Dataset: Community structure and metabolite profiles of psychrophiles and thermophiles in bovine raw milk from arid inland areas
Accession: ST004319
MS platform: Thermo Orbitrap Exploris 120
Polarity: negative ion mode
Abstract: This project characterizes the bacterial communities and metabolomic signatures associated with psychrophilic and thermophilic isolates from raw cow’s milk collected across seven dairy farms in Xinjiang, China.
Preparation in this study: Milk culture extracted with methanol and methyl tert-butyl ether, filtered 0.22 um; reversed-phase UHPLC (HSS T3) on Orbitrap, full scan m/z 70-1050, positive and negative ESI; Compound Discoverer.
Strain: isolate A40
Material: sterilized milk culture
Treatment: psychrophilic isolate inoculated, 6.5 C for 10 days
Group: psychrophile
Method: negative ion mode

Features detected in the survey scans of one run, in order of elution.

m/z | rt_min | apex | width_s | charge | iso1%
507.2630 | 5.44 | 5.9e4 | 3 | 1 | 29
918.5269 | 5.44 | 3.2e4 | 3 | 1 | 76
213.0564 | 5.44 | 2.0e4 | 2 | - | -
162.9144 | 5.44 | 1.6e4 | 2 | - | -
114.9352 | 5.44 | 1.4e5 | 1 | - | -
553.2691 | 5.44 | 3.9e4 | 2 | - | -
429.1988 | 5.44 | 2.1e4 | 5 | - | -
195.9125 | 5.44 | 1.8e4 | 5 | - | -
276.9327 | 5.44 | 1.5e4 | 3 | - | -
387.9715 | 5.45 | 1.7e4 | 5 | - | -
686.4791 | 5.45 | 1.7e4 | 4 | - | -
213.0263 | 5.45 | 1.4e4 | 3 | - | -
275.1694 | 5.45 | 2.1e4 | 2 | - | -
527.1146 | 5.45 | 2.0e4 | 10 | - | -
785.1780 | 5.45 | 2.0e4 | 6 | - | -
196.8539 | 5.45 | 1.3e4 | 2 | - | -
255.1974 | 5.46 | 3.0e4 | 5 | - | -
175.9602 | 5.46 | 1.7e4 | 3 | - | -
466.0588 | 5.46 | 1.5e4 | 9 | - | -
383.1878 | 5.46 | 8.1e4 | 3 | 1 | 27
455.2091 | 5.46 | 7.9e4 | 3 | 1 | 33
479.0200 | 5.46 | 2.5e4 | 12 | - | -
849.6002 | 5.46 | 2.1e4 | 4 | - | -
481.2592 | 5.46 | 2.1e4 | 2 | - | -
932.5429 | 5.46 | 1.8e4 | 2 | - | -
197.9036 | 5.46 | 1.6e4 | 3 | - | -
324.0228 | 5.46 | 1.4e4 | 2 | - | -
913.2031 | 5.47 | 4.1e4 | 3 | - | -
270.9774 | 5.47 | 3.2e4 | 4 | - | -
151.0406 | 5.47 | 2.4e4 | 8 | - | -
483.0494 | 5.47 | 2.4e4 | 20 | - | -
586.0843 | 5.47 | 1.5e4 | 5 | - | -
399.2765 | 5.47 | 1.4e4 | 2 | - | -
275.0546 | 5.47 | 1.3e4 | 2 | - | -
212.8355 | 5.47 | 1.3e4 | 2 | - | -
155.8662 | 5.47 | 1.2e4 | 2 | - | -
411.3856 | 5.47 | 1.2e4 | 4 | - | -
593.0650 | 5.47 | 1.1e4 | 2 | - | -
489.2149 | 5.47 | 4.4e4 | 3 | - | -
256.8472 | 5.47 | 3.3e4 | 31 | - | -
242.1771 | 5.47 | 2.5e4 | 12 | - | -
669.4532 | 5.47 | 1.7e4 | 3 | - | -
788.5465 | 5.47 | 1.4e4 | 3 | - | -
856.6104 | 5.47 | 1.2e4 | 4 | - | -
224.0280 | 5.48 | 1.3e5 | 3 | - | -
225.0260 | 5.48 | 1.2e5 | 2 | - | -
118.9274 | 5.48 | 8.9e4 | 4 | - | -
285.0662 | 5.48 | 5.7e4 | 3 | - | -
341.2343 | 5.48 | 3.2e4 | 2 | - | -
271.0621 | 5.48 | 3.0e4 | 2 | - | -
965.1110 | 5.48 | 2.7e4 | 2 | - | -
214.8334 | 5.48 | 2.1e4 | 9 | - | -
299.2239 | 5.48 | 1.9e4 | 4 | - | -
243.0539 | 5.48 | 1.5e4 | 1 | - | -
183.1034 | 5.48 | 1.3e4 | 2 | - | -
389.1900 | 5.48 | 7.0e4 | 2 | 1 | 24
369.1388 | 5.48 | 3.9e4 | 3 | - | -
286.9874 | 5.48 | 2.6e4 | 15 | - | -
309.9939 | 5.48 | 1.7e4 | 4 | - | -
824.5830 | 5.48 | 1.6e4 | 2 | - | -
162.9144 | 5.48 | 1.5e4 | 2 | - | -
501.0566 | 5.49 | 1.8e5 | 22 | - | -
865.1853 | 5.49 | 9.7e4 | 2 | 1 | 27
599.0452 | 5.49 | 6.1e4 | 37 | - | -
469.2591 | 5.49 | 2.9e4 | 2 | - | -
407.2483 | 5.49 | 1.9e4 | 8 | - | -
259.0001 | 5.49 | 1.8e4 | 9 | - | -
555.1801 | 5.49 | 1.7e4 | 5 | - | -
437.1978 | 5.49 | 1.5e4 | 2 | - | -
876.5094 | 5.49 | 1.5e4 | 3 | - | -
581.4364 | 5.49 | 1.5e4 | 2 | - | -
111.0456 | 5.49 | 1.5e4 | 2 | - | -
376.8583 | 5.49 | 1.4e4 | 2 | - | -
503.0570 | 5.49 | 5.4e4 | 27 | - | -
323.1698 | 5.49 | 3.5e4 | 11 | - | -
405.2326 | 5.49 | 2.0e4 | 15 | - | -
689.1413 | 5.49 | 1.7e4 | 4 | - | -
399.0565 | 5.49 | 3.6e4 | 6 | - | -
303.0046 | 5.49 | 2.5e4 | 2 | - | -
198.0051 | 5.49 | 2.2e4 | 16 | - | -
155.0104 | 5.49 | 2.2e4 | 13 | - | -
640.0033 | 5.49 | 2.1e4 | 7 | - | -
154.9992 | 5.49 | 1.9e4 | 8 | - | -
701.5156 | 5.49 | 1.9e4 | 4 | - | -
734.5735 | 5.49 | 1.9e4 | 6 | - | -
370.1617 | 5.49 | 1.7e4 | 3 | - | -
419.0520 | 5.49 | 1.2e4 | 3 | - | -
763.1532 | 5.50 | 3.3e4 | 3 | - | -
863.0784 | 5.50 | 3.1e4 | 1 | - | -
315.2552 | 5.50 | 2.4e4 | 8 | - | -
164.0359 | 5.50 | 2.2e4 | 4 | - | -
492.3650 | 5.50 | 2.1e4 | 3 | - | -
538.9875 | 5.50 | 1.4e4 | 2 | - | -
243.1974 | 5.50 | 5.7e4 | 4 | - | -
238.8925 | 5.50 | 2.3e4 | 6 | - | -
272.9813 | 5.50 | 1.7e4 | 2 | - | -
114.0201 | 5.50 | 1.6e4 | 2 | - | -
255.9689 | 5.50 | 1.6e4 | 3 | - | -
173.0823 | 5.50 | 1.4e4 | 2 | - | -
242.9443 | 5.50 | 1.4e4 | 5 | - | -
460.0112 | 5.51 | 3.9e4 | 23 | - | -
138.8906 | 5.51 | 2.5e4 | 7 | - | -
397.2030 | 5.51 | 2.2e4 | 5 | - | -
564.3462 | 5.51 | 1.8e4 | 3 | - | -
399.2768 | 5.51 | 1.8e4 | 3 | - | -
361.0819 | 5.51 | 1.7e4 | 6 | - | -
123.9025 | 5.52 | 1.2e5 | 50 | - | -
316.7802 | 5.52 | 2.5e4 | 8 | - | -
200.9870 | 5.52 | 2.3e4 | 12 | - | -
930.6127 | 5.52 | 2.1e4 | 9 | - | -
180.9898 | 5.52 | 1.7e4 | 5 | - | -
144.9163 | 5.52 | 1.6e4 | 4 | - | -
277.1819 | 5.52 | 1.0e5 | 4 | 1 | 19
791.2884 | 5.52 | 5.7e4 | 5 | - | -
699.1407 | 5.52 | 4.0e4 | 4 | - | -
466.0299 | 5.52 | 3.0e4 | 5 | - | -
142.0515 | 5.52 | 2.8e4 | 31 | - | -
623.3479 | 5.52 | 2.3e4 | 1 | - | -
122.0001 | 5.52 | 2.1e4 | 21 | - | -
427.2151 | 5.52 | 1.9e4 | 4 | - | -
560.3122 | 5.52 | 1.9e4 | 6 | - | -
170.9942 | 5.52 | 1.2e4 | 2 | - | -
177.0927 | 5.53 | 1.1e5 | 3 | - | -
553.1792 | 5.53 | 9.5e4 | 28 | - | -
671.2634 | 5.53 | 7.4e4 | 3 | 1 | 42
379.1574 | 5.53 | 6.9e4 | 3 | - | -
191.1084 | 5.53 | 6.5e4 | 2 | - | -
792.2883 | 5.53 | 4.8e4 | 3 | - | -
199.8517 | 5.53 | 4.8e4 | 8 | - | -
605.0334 | 5.53 | 3.6e4 | 10 | - | -
355.1594 | 5.53 | 3.3e4 | 17 | - | -
321.2210 | 5.53 | 2.9e4 | 2 | - | -
386.2560 | 5.53 | 2.4e4 | 3 | - | -
376.8579 | 5.53 | 2.3e4 | 1 | - | -
298.2479 | 5.53 | 1.8e4 | 6 | - | -
586.0837 | 5.53 | 1.6e4 | 2 | - | -
280.2371 | 5.53 | 1.6e4 | 1 | - | -
713.3107 | 5.53 | 1.9e5 | 5 | 1 | 49
441.1269 | 5.53 | 6.0e4 | 2 | - | -
369.1281 | 5.53 | 4.4e4 | 4 | - | -
371.1251 | 5.53 | 2.6e4 | 2 | - | -
849.6007 | 5.53 | 2.2e4 | 2 | - | -
138.9712 | 5.53 | 2.1e4 | 4 | - | -
257.1764 | 5.53 | 1.8e4 | 2 | - | -
799.0653 | 5.53 | 1.7e4 | 4 | - | -
111.0092 | 5.53 | 1.4e4 | 3 | - | -
644.9627 | 5.53 | 6.9e4 | 2 | - | -
451.0878 | 5.53 | 4.8e4 | 3 | 1 | 36
396.1475 | 5.53 | 3.4e4 | 3 | - | -
198.9891 | 5.53 | 2.5e4 | 19 | - | -
182.9940 | 5.53 | 2.0e4 | 21 | - | -
274.9767 | 5.53 | 2.0e4 | 3 | - | -
459.2036 | 5.53 | 2.0e4 | 3 | - | -
743.5457 | 5.53 | 1.8e4 | 5 | - | -
201.9067 | 5.53 | 1.7e4 | 4 | - | -
407.0883 | 5.54 | 4.1e4 | 12 | - | -
977.2153 | 5.54 | 4.1e4 | 3 | - | -
485.1358 | 5.54 | 3.0e4 | 3 | - | -
801.1733 | 5.54 | 2.2e4 | 3 | - | -
382.9892 | 5.54 | 2.0e4 | 6 | - | -
699.5003 | 5.54 | 2.0e4 | 6 | - | -
234.8206 | 5.54 | 2.0e4 | 5 | - | -
648.4721 | 5.54 | 1.9e4 | 6 | - | -
446.2253 | 5.54 | 1.8e4 | 6 | - | -
136.8992 | 5.54 | 1.6e4 | 3 | - | -
457.1888 | 5.54 | 2.1e4 | 4 | - | -
683.0100 | 5.54 | 2.1e4 | 7 | - | -
244.9983 | 5.54 | 1.7e4 | 3 | - | -
152.0359 | 5.54 | 1.6e4 | 6 | - | -
406.0914 | 5.55 | 6.9e4 | 34 | - | -
213.8805 | 5.55 | 4.7e4 | 36 | - | -
639.0034 | 5.55 | 3.7e4 | 8 | - | -
375.2763 | 5.55 | 3.7e4 | 5 | - | -
773.2777 | 5.55 | 3.4e4 | 5 | - | -
178.0516 | 5.55 | 2.1e4 | 3 | - | -
151.0406 | 5.55 | 2.1e4 | 6 | - | -
387.9717 | 5.55 | 1.3e4 | 2 | - | -
597.0466 | 5.55 | 1.3e5 | 42 | - | -
929.1980 | 5.55 | 7.5e4 | 2 | 1 | 43
351.2219 | 5.55 | 7.2e4 | 2 | - | -
562.0268 | 5.55 | 2.0e4 | 11 | - | -
213.0262 | 5.55 | 1.6e4 | 2 | - | -
162.0495 | 5.55 | 1.6e4 | 4 | - | -
370.2452 | 5.55 | 1.4e4 | 4 | - | -
223.1347 | 5.56 | 1.5e5 | 2 | 1 | 16
359.0850 | 5.56 | 1.2e5 | 25 | - | -
281.1260 | 5.56 | 3.1e4 | 2 | - | -
409.2459 | 5.56 | 1.9e4 | 4 | - | -
257.0702 | 5.56 | 1.9e4 | 10 | - | -
409.1007 | 5.56 | 1.4e5 | 2 | 1 | 26
789.2928 | 5.56 | 9.1e4 | 2 | 1 | 49
771.2821 | 5.56 | 7.5e4 | 2 | 1 | 53
437.0572 | 5.56 | 6.7e4 | 3 | - | -
300.2554 | 5.56 | 4.3e4 | 3 | - | -
729.2346 | 5.56 | 3.1e4 | 2 | - | -
686.4793 | 5.56 | 2.8e4 | 13 | - | -
256.0947 | 5.56 | 2.6e4 | 23 | - | -
394.1530 | 5.56 | 2.5e4 | 2 | - | -
515.1243 | 5.56 | 1.9e4 | 5 | - | -
184.9733 | 5.56 | 1.7e4 | 5 | - | -
115.9212 | 5.57 | 1.1e5 | 21 | - | -
464.0753 | 5.57 | 1.0e5 | 3 | - | -
669.2687 | 5.57 | 8.7e4 | 2 | 1 | 56
427.0789 | 5.57 | 5.7e4 | 3 | - | -
483.1411 | 5.57 | 3.3e4 | 1 | - | -
377.1625 | 5.57 | 3.2e4 | 2 | - | -
439.0536 | 5.57 | 2.8e4 | 2 | - | -
367.1340 | 5.57 | 2.4e4 | 1 | - | -
114.9369 | 5.57 | 2.2e4 | 6 | - | -
504.0569 | 5.57 | 2.2e4 | 10 | - | -
877.5016 | 5.57 | 2.0e4 | 4 | - | -
241.1818 | 5.57 | 1.7e4 | 3 | - | -
561.0254 | 5.57 | 3.8e4 | 10 | - | -
239.9137 | 5.57 | 2.6e4 | 18 | - | -
180.9899 | 5.57 | 1.8e4 | 4 | - | -
519.0163 | 5.58 | 4.3e4 | 3 | - | -
464.1496 | 5.58 | 2.3e4 | 4 | - | -
329.1535 | 5.58 | 2.2e4 | 2 | - | -
314.8969 | 5.58 | 1.9e4 | 3 | - | -
166.9991 | 5.58 | 1.8e4 | 2 | - | -
423.0815 | 5.58 | 7.6e4 | 26 | - | -
398.0593 | 5.58 | 6.1e4 | 24 | - | -
554.1808 | 5.58 | 4.5e4 | 29 | - | -
127.8978 | 5.58 | 2.1e4 | 20 | - | -
257.2131 | 5.58 | 2.1e4 | 2 | - | -
130.0515 | 5.58 | 1.9e4 | 2 | - | -
430.9785 | 5.58 | 1.9e4 | 6 | - | -
183.1032 | 5.58 | 1.3e4 | 2 | - | -
298.2480 | 5.59 | 1.9e4 | 3 | - | -
464.0959 | 5.59 | 1.9e4 | 3 | - | -
164.0723 | 5.59 | 1.9e4 | 4 | - | -
335.0524 | 5.59 | 5.4e4 | 4 | - | -
598.0473 | 5.60 | 7.3e4 | 39 | - | -
180.0671 | 5.60 | 2.4e4 | 7 | - | -
406.9792 | 5.60 | 1.3e4 | 3 | - | -
118.9273 | 5.60 | 8.4e4 | 5 | - | -
369.1389 | 5.60 | 6.7e4 | 4 | 1 | 32
827.1653 | 5.60 | 2.7e4 | 3 | - | -
201.9068 | 5.60 | 1.9e4 | 3 | - | -
399.1859 | 5.60 | 1.9e4 | 2 | - | -
394.0183 | 5.60 | 1.5e4 | 3 | - | -
399.2766 | 5.61 | 2.7e4 | 6 | - | -
327.2913 | 5.61 | 1.8e4 | 3 | - | -
199.1345 | 5.61 | 1.4e4 | 2 | - | -
172.9585 | 5.61 | 1.4e5 | 51 | - | -
568.3644 | 5.61 | 4.7e4 | 22 | - | -
429.1987 | 5.61 | 2.3e4 | 10 | - | -
271.1209 | 5.61 | 2.1e4 | 5 | - | -
527.0926 | 5.61 | 1.9e4 | 2 | - | -
341.3074 | 5.61 | 1.7e4 | 2 | - | -
178.0516 | 5.61 | 1.7e4 | 3 | - | -
155.0104 | 5.61 | 1.6e4 | 2 | - | -
673.3957 | 5.61 | 1.5e4 | 4 | - | -
502.0576 | 5.62 | 8.9e4 | 28 | - | -
419.3029 | 5.62 | 3.5e4 | 4 | - | -
385.3087 | 5.62 | 2.8e4 | 3 | - | -
865.1857 | 5.62 | 2.7e4 | 6 | - | -
288.0459 | 5.62 | 2.2e4 | 3 | - | -
193.0361 | 5.62 | 1.9e4 | 2 | - | -
177.0410 | 5.62 | 1.6e4 | 7 | - | -
346.1780 | 5.62 | 3.8e4 | 2 | - | -
182.0101 | 5.62 | 2.2e4 | 11 | - | -
145.0512 | 5.62 | 2.1e4 | 3 | - | -
355.1594 | 5.62 | 1.8e4 | 6 | - | -
137.9871 | 5.62 | 1.6e4 | 3 | - | -
111.0092 | 5.62 | 1.6e4 | 1 | - | -
993.2109 | 5.63 | 3.9e4 | 2 | - | -
533.1389 | 5.63 | 3.9e4 | 22 | - | -
183.0054 | 5.63 | 2.4e4 | 22 | - | -
581.1402 | 5.63 | 2.4e4 | 2 | - | -
528.1840 | 5.63 | 2.2e4 | 3 | - | -
361.0817 | 5.63 | 2.0e4 | 3 | - | -
194.8564 | 5.63 | 1.7e4 | 6 | - | -
571.3409 | 5.63 | 1.5e4 | 1 | - | -
360.0857 | 5.63 | 3.4e4 | 9 | - | -
211.0992 | 5.63 | 2.1e4 | 13 | - | -
654.1659 | 5.63 | 1.8e4 | 3 | - | -
676.5018 | 5.63 | 1.5e4 | 5 | - | -
101.9342 | 5.64 | 2.0e5 | 13 | - | -
763.1532 | 5.64 | 4.1e4 | 6 | - | -
183.9894 | 5.64 | 2.7e4 | 6 | - | -
116.0358 | 5.64 | 2.0e4 | 5 | - | -
603.0735 | 5.64 | 1.9e4 | 5 | - | -
635.1540 | 5.64 | 1.8e4 | 6 | - | -
419.0522 | 5.64 | 1.6e4 | 6 | - | -
431.2118 | 5.64 | 1.3e4 | 2 | - | -
424.0785 | 5.65 | 5.3e4 | 25 | - | -
433.2375 | 5.65 | 4.8e4 | 8 | - | -
337.1984 | 5.65 | 4.3e4 | 2 | - | -
315.2553 | 5.65 | 3.7e4 | 4 | - | -
817.5817 | 5.65 | 2.3e4 | 7 | - | -
692.1297 | 5.65 | 1.7e4 | 2 | - | -
200.8596 | 5.65 | 3.4e4 | 25 | - | -
351.1856 | 5.65 | 2.7e4 | 2 | - | -
659.0119 | 5.65 | 2.1e4 | 6 | - | -
409.2463 | 5.65 | 1.9e4 | 3 | - | -
212.8355 | 5.65 | 1.8e4 | 4 | - | -
102.9382 | 5.65 | 1.6e4 | 1 | - | -
396.0623 | 5.66 | 1.4e5 | 25 | - | -
435.1827 | 5.66 | 3.2e4 | 3 | - | -
977.2171 | 5.66 | 2.3e4 | 5 | - | -
508.3515 | 5.66 | 2.3e4 | 8 | - | -
510.1741 | 5.66 | 1.6e4 | 3 | - | -
304.0448 | 5.66 | 7.2e4 | 3 | - | -
459.2045 | 5.66 | 4.9e4 | 3 | - | -
541.0773 | 5.66 | 3.3e4 | 5 | - | -
256.0736 | 5.66 | 2.6e4 | 8 | - | -
349.0087 | 5.66 | 2.5e4 | 5 | - | -
115.0405 | 5.66 | 2.2e4 | 4 | - | -
159.0305 | 5.66 | 2.1e4 | 7 | - | -
542.0802 | 5.66 | 1.9e4 | 2 | - | -
600.0457 | 5.67 | 3.7e4 | 6 | - | -
301.2395 | 5.67 | 3.3e4 | 8 | - | -
657.0137 | 5.67 | 3.0e4 | 32 | - | -
154.9479 | 5.67 | 2.8e4 | 15 | - | -
122.0001 | 5.67 | 2.3e4 | 7 | - | -
587.3312 | 5.67 | 2.1e4 | 6 | - | -
199.1346 | 5.67 | 1.9e4 | 1 | - | -
173.9581 | 5.67 | 1.8e4 | 2 | - | -
395.2449 | 5.67 | 5.9e4 | 3 | - | -
697.3937 | 5.67 | 5.0e4 | 3 | - | -
146.9225 | 5.67 | 3.0e4 | 15 | - | -
431.2223 | 5.67 | 3.0e4 | 3 | - | -
856.6104 | 5.67 | 2.4e4 | 10 | - | -
210.0778 | 5.67 | 2.3e4 | 3 | - | -
623.0443 | 5.67 | 2.1e4 | 3 | - | -
408.1913 | 5.67 | 1.8e4 | 2 | - | -
833.3190 | 5.68 | 5.9e4 | 2 | 1 | 59
929.1993 | 5.68 | 3.5e4 | 4 | - | -
848.6532 | 5.68 | 3.0e4 | 9 | - | -
299.2238 | 5.68 | 2.6e4 | 6 | - | -
112.0521 | 5.68 | 2.6e4 | 16 | - | -
607.4243 | 5.68 | 2.0e4 | 5 | - | -
325.1980 | 5.68 | 1.9e4 | 3 | - | -
755.3413 | 5.68 | 1.9e5 | 2 | 1 | 47
815.3079 | 5.68 | 4.5e4 | 2 | 1 | 53
300.2553 | 5.68 | 3.5e4 | 3 | - | -
713.2947 | 5.68 | 3.2e4 | 2 | - | -
930.6118 | 5.68 | 2.5e4 | 4 | - | -
515.2187 | 5.68 | 2.3e4 | 2 | - | -
794.5500 | 5.68 | 1.9e4 | 1 | - | -
371.1576 | 5.68 | 1.7e4 | 3 | - | -
180.9900 | 5.68 | 1.5e4 | 2 | - | -
453.1270 | 5.69 | 9.1e4 | 2 | 1 | 22
337.1856 | 5.69 | 4.6e4 | 5 | - | -
614.1464 | 5.69 | 2.4e4 | 5 | - | -
182.9940 | 5.69 | 2.3e4 | 5 | - | -
527.2937 | 5.69 | 2.0e4 | 3 | - | -
569.3661 | 5.69 | 2.0e4 | 12 | - | -
694.9587 | 5.69 | 1.8e4 | 1 | - | -
255.1973 | 5.69 | 1.5e4 | 5 | - | -
528.0885 | 5.69 | 1.9e5 | 3 | 1 | 20
583.0286 | 5.69 | 9.5e4 | 3 | 1 | 28
501.0715 | 5.69 | 8.2e4 | 2 | - | -
491.0912 | 5.69 | 8.0e4 | 3 | - | -
293.2133 | 5.69 | 4.5e4 | 17 | - | -
463.3290 | 5.69 | 4.4e4 | 4 | - | -
699.4994 | 5.69 | 3.0e4 | 8 | - | -
849.6521 | 5.69 | 2.4e4 | 5 | - | -
143.0355 | 5.69 | 2.1e4 | 2 | - | -
455.0289 | 5.70 | 2.1e5 | 34 | - | -
580.0362 | 5.70 | 1.2e5 | 44 | - | -
161.9142 | 5.70 | 1.1e5 | 95 | - | -
578.3142 | 5.70 | 4.0e4 | 2 | - | -
285.2082 | 5.70 | 2.7e4 | 4 | - | -
382.9891 | 5.70 | 2.3e4 | 6 | - | -
158.0828 | 5.70 | 2.2e4 | 7 | - | -
411.3854 | 5.70 | 2.1e4 | 3 | - | -
611.0245 | 5.70 | 2.0e4 | 2 | - | -
885.6878 | 5.70 | 1.9e4 | 3 | - | -
889.4992 | 5.70 | 1.8e4 | 6 | - | -
562.0278 | 5.70 | 1.7e4 | 3 | - | -
118.9273 | 5.70 | 7.7e4 | 3 | - | -
309.1724 | 5.70 | 5.4e4 | 3 | - | -
244.9862 | 5.70 | 3.3e4 | 17 | - | -
856.6650 | 5.70 | 2.8e4 | 8 | - | -
112.9885 | 5.70 | 2.7e4 | 55 | - | -
537.9896 | 5.70 | 2.3e4 | 3 | - | -
868.6472 | 5.70 | 2.1e4 | 8 | - | -
661.2762 | 5.70 | 1.9e4 | 1 | - | -
405.2327 | 5.70 | 1.7e4 | 2 | - | -
657.4616 | 5.71 | 4.4e4 | 3 | - | -
215.8776 | 5.71 | 2.7e4 | 2 | - | -
791.2856 | 5.71 | 2.1e4 | 2 | - | -
408.2192 | 5.71 | 1.9e4 | 6 | - | -
640.0046 | 5.71 | 1.7e4 | 2 | - | -
393.1728 | 5.71 | 7.9e4 | 3 | - | -
651.3786 | 5.71 | 5.3e4 | 2 | - | -
465.1048 | 5.71 | 5.2e4 | 3 | - | -
787.2922 | 5.71 | 5.0e4 | 3 | - | -
320.0396 | 5.71 | 4.0e4 | 2 | - | -
582.0348 | 5.71 | 3.2e4 | 12 | - | -
735.4379 | 5.71 | 2.6e4 | 3 | - | -
299.0995 | 5.71 | 2.5e4 | 7 | - | -
493.3413 | 5.71 | 2.5e4 | 1 | - | -
410.1633 | 5.71 | 2.3e4 | 1 | - | -
198.9891 | 5.71 | 2.2e4 | 4 | - | -
545.0802 | 5.71 | 2.1e4 | 3 | - | -
606.0343 | 5.71 | 2.1e4 | 1 | - | -
744.5533 | 5.71 | 2.0e4 | 2 | - | -
